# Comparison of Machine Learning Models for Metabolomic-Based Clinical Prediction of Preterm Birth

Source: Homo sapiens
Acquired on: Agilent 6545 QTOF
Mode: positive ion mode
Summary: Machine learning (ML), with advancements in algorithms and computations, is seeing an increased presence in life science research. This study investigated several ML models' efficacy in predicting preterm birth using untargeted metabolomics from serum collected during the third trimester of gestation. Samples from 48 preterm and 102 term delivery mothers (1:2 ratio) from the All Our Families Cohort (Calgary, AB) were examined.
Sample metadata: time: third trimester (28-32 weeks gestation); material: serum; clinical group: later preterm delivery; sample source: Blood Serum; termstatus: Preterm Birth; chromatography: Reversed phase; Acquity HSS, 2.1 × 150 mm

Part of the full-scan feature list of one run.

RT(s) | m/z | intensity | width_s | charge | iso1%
509 | 505.333 | 2.0e3 | 11 | - | -
509 | 333.202 | 1.9e3 | 3 | 1 | 17
509 | 432.268 | 5.4e2 | 11 | - | -
509 | 505.276 | 4.1e2 | 3 | - | -
509 | 281.171 | 3.9e2 | 7 | - | -
509 | 201.978 | 3.3e2 | 16 | - | -
509 | 219.174 | 5.0e2 | 4 | - | -
510 | 489.301 | 5.0e2 | 7 | - | -
510 | 261.145 | 3.3e2 | 4 | - | -
511 | 186.956 | 1.1e3 | 129 | - | -
511 | 339.177 | 8.0e2 | 7 | - | -
511 | 561.359 | 5.8e2 | 7 | - | -
511 | 363.177 | 5.7e2 | 4 | - | -
512 | 462.310 | 5.2e2 | 10 | - | -
512 | 231.135 | 1.0e3 | 4 | - | -
512 | 231.908 | 3.7e2 | 12 | - | -
512 | 335.218 | 3.7e2 | 6 | - | -
512 | 72.937 | 3.4e2 | 20 | - | -
513 | 122.097 | 6.8e2 | 7 | - | -
513 | 121.088 | 5.4e2 | 3 | - | -
513 | 167.013 | 4.2e2 | 74 | - | -
514 | 269.208 | 7.8e2 | 4 | - | -
514 | 306.206 | 4.1e2 | 3 | - | -
514 | 305.208 | 1.1e3 | 6 | - | -
515 | 265.572 | 3.2e2 | 4 | - | -
515 | 321.166 | 3.2e2 | 3 | - | -
515 | 473.145 | 6.6e2 | 9 | - | -
516 | 451.163 | 6.1e2 | 9 | - | -
516 | 615.380 | 4.7e2 | 12 | - | -
516 | 111.020 | 4.2e2 | 11 | - | -
516 | 100.076 | 3.7e2 | 3 | - | -
516 | 177.006 | 3.5e2 | 6 | - | -
516 | 491.298 | 4.1e2 | 17 | - | -
516 | 214.918 | 3.6e2 | 12 | - | -
517 | 333.166 | 1.4e3 | 4 | - | -
518 | 469.286 | 5.1e2 | 12 | - | -
518 | 593.869 | 3.3e2 | 9 | - | -
518 | 513.313 | 3.3e2 | 2 | - | -
519 | 350.986 | 9.6e2 | 5 | - | -
519 | 348.989 | 9.3e2 | 5 | - | -
519 | 223.130 | 5.0e2 | 9 | - | -
519 | 289.178 | 3.7e2 | 2 | - | -
519 | 239.125 | 1.6e3 | 3 | - | -
520 | 160.957 | 7.9e2 | 85 | - | -
520 | 447.273 | 9.1e2 | 10 | - | -
520 | 373.255 | 1.4e3 | 6 | - | -
520 | 571.354 | 6.0e2 | 13 | 2 | 63
520 | 110.008 | 3.9e2 | 12 | - | -
521 | 549.344 | 6.5e2 | 11 | - | -
521 | 164.078 | 1.3e3 | 4 | - | -
521 | 327.155 | 5.2e2 | 4 | - | -
522 | 373.152 | 6.5e2 | 4 | - | -
522 | 185.117 | 3.6e2 | 4 | - | -
522 | 390.142 | 3.5e2 | 2 | - | -
522 | 184.591 | 1.7e3 | 4 | 2 | 27
522 | 257.174 | 1.2e3 | 4 | - | -
522 | 241.075 | 4.8e2 | 3 | - | -
522 | 549.843 | 3.3e2 | 6 | - | -
522 | 221.151 | 1.6e3 | 9 | - | -
522 | 271.189 | 9.9e2 | 3 | - | -
522 | 517.275 | 6.6e2 | 4 | - | -
523 | 445.209 | 4.3e2 | 3 | - | -
523 | 527.830 | 4.4e2 | 7 | - | -
524 | 363.177 | 7.8e2 | 4 | - | -
524 | 195.583 | 6.3e2 | 4 | - | -
524 | 179.107 | 4.1e2 | 4 | - | -
525 | 235.166 | 6.6e2 | 5 | - | -
525 | 664.422 | 4.4e2 | 6 | - | -
525 | 324.216 | 3.4e2 | 3 | - | -
525 | 177.006 | 3.4e2 | 10 | - | -
525 | 403.749 | 3.6e2 | 8 | - | -
525 | 304.298 | 3.5e2 | 4 | - | -
526 | 309.159 | 1.9e3 | 3 | 1 | 21
526 | 425.260 | 6.9e2 | 13 | 2 | 58
526 | 403.247 | 8.8e2 | 13 | - | -
526 | 527.328 | 6.0e2 | 9 | - | -
527 | 621.416 | 1.6e3 | 7 | 1 | 32
527 | 381.234 | 9.3e2 | 10 | - | -
527 | 237.146 | 1.1e3 | 3 | - | -
527 | 505.316 | 5.2e2 | 13 | 2 | 55
528 | 329.229 | 8.5e2 | 6 | - | -
528 | 214.918 | 4.1e2 | 12 | - | -
528 | 351.215 | 3.5e2 | 2 | - | -
529 | 739.479 | 4.3e2 | 13 | - | -
529 | 70.493 | 3.9e2 | 7 | - | -
530 | 163.586 | 9.5e2 | 3 | - | -
530 | 453.244 | 7.5e2 | 3 | - | -
530 | 319.187 | 6.7e2 | 10 | - | -
530 | 357.202 | 5.6e2 | 4 | - | -
530 | 696.456 | 3.4e2 | 8 | - | -
530 | 431.261 | 4.8e2 | 4 | - | -
530 | 331.140 | 4.2e2 | 2 | - | -
530 | 381.736 | 3.3e2 | 9 | - | -
530 | 181.076 | 5.3e2 | 5 | - | -
530 | 425.213 | 4.4e2 | 4 | - | -
531 | 233.587 | 2.1e3 | 4 | 2 | 26
531 | 695.453 | 8.2e2 | 12 | - | -
531 | 795.358 | 5.1e2 | 2 | - | -
531 | 425.147 | 4.1e2 | 3 | - | -
531 | 432.251 | 4.1e2 | 3 | - | -
